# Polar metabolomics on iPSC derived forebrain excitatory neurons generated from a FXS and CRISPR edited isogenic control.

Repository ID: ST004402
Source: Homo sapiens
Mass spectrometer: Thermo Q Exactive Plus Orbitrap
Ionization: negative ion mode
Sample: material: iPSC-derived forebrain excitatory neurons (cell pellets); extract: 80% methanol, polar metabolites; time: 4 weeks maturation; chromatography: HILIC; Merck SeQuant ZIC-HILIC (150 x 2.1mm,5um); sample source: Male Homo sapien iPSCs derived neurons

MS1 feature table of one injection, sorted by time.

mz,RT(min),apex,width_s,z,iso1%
197.057,9.95,4.5e4,4,-,-
203.057,9.95,4.5e4,10,-,-
217.073,9.95,3.7e4,9,-,-
117.054,9.95,3.6e4,7,-,-
280.095,9.95,3.2e4,4,-,-
610.800,9.97,1.2e5,25,-,-
96.978,9.97,1.1e5,12,-,-
151.061,9.97,5.4e4,9,-,-
510.861,9.97,5.0e4,39,-,-
176.057,9.97,4.5e4,9,-,-
100.003,9.97,3.2e4,6,-,-
445.053,9.97,1.5e5,11,-,-
192.066,9.99,5.3e4,66,-,-
608.838,9.99,3.3e4,25,-,-
78.980,10.02,5.7e4,20,-,-
289.033,10.02,3.6e4,15,-,-
177.939,10.02,3.3e4,13,-,-
103.039,10.04,4.4e4,58,-,-
129.018,10.04,3.7e4,6,-,-
149.008,10.07,1.2e5,16,-,-
335.879,10.07,3.5e4,44,-,-
259.013,10.07,3.1e4,9,-,-
213.185,10.09,3.1e4,16,-,-
135.029,10.11,2.0e5,16,-,-
311.169,10.11,1.3e5,62,-,-
412.870,10.11,1.3e5,69,-,-
142.040,10.11,6.4e4,15,-,-
205.072,10.11,6.0e4,6,-,-
147.030,10.11,6.0e4,6,-,-
158.071,10.11,5.6e4,29,-,-
185.046,10.11,4.9e4,9,-,-
182.046,10.11,4.4e4,6,-,-
176.082,10.11,4.3e4,13,-,-
115.029,10.11,4.2e4,6,-,-
219.088,10.11,3.9e4,13,-,-
147.055,10.11,3.8e4,15,-,-
215.093,10.11,3.7e4,6,-,-
402.995,10.14,2.0e5,13,1,11
421.066,10.14,7.5e4,12,1,16
184.001,10.14,6.6e4,12,-,-
158.126,10.14,3.8e4,25,-,-
78.935,10.14,3.7e4,16,-,-
207.014,10.14,3.3e4,12,-,-
74.023,10.16,1.8e5,22,-,-
409.146,10.16,6.3e4,27,-,-
526.824,10.16,5.3e4,60,-,-
527.957,10.16,5.1e4,20,1,34
356.955,10.16,4.7e4,10,-,-
312.172,10.16,3.0e4,39,-,-
82.040,10.19,2.2e5,28,-,-
117.019,10.19,1.4e5,6,-,-
154.061,10.19,1.2e5,170,-,-
146.054,10.19,8.5e4,12,-,-
162.078,10.19,7.8e4,19,-,-
135.066,10.19,6.4e4,31,-,-
96.978,10.19,6.2e4,6,-,-
148.062,10.19,6.2e4,15,-,-
258.978,10.19,6.1e4,10,-,-
151.062,10.19,6.0e4,12,-,-
118.003,10.19,5.8e4,16,-,-
172.051,10.19,5.7e4,16,-,-
170.046,10.19,5.6e4,16,-,-
137.046,10.19,5.1e4,9,-,-
188.093,10.19,4.4e4,12,-,-
98.035,10.19,4.2e4,13,-,-
94.040,10.19,3.9e4,12,-,-
115.014,10.19,3.9e4,12,-,-
220.084,10.19,3.6e4,6,-,-
141.066,10.19,3.2e4,10,-,-
75.007,10.21,1.9e5,67,-,-
325.184,10.21,1.2e5,74,1,24
174.066,10.21,7.7e4,26,-,-
169.051,10.21,6.9e4,16,-,-
265.148,10.21,6.7e4,53,1,11
140.045,10.21,6.2e4,6,-,-
428.847,10.21,5.9e4,70,-,-
239.105,10.21,5.6e4,6,-,-
272.089,10.21,3.5e4,12,-,-
167.057,10.21,3.1e4,18,-,-
437.177,10.22,3.7e4,33,-,-
178.883,10.24,1.3e5,61,-,-
423.162,10.24,5.4e4,34,-,-
135.970,10.24,4.9e4,82,-,-
396.054,10.26,1.1e5,10,1,14
139.006,10.26,8.5e4,58,-,-
144.066,10.26,3.0e4,31,-,-
339.200,10.28,9.4e4,39,-,-
297.153,10.28,5.6e4,51,-,-
462.059,10.28,3.4e4,10,-,-
630.820,10.28,3.1e4,58,-,-
190.061,10.31,3.1e4,6,-,-
197.894,10.33,5.7e4,50,-,-
143.035,10.33,3.3e4,6,-,-
213.185,10.33,3.2e4,9,-,-
195.991,10.33,3.1e4,12,-,-
241.012,10.36,1.4e5,10,-,-
96.008,10.36,1.2e5,15,-,-
179.019,10.36,4.3e4,16,-,-
163.039,10.36,3.6e4,41,-,-
137.046,10.36,3.3e4,6,-,-
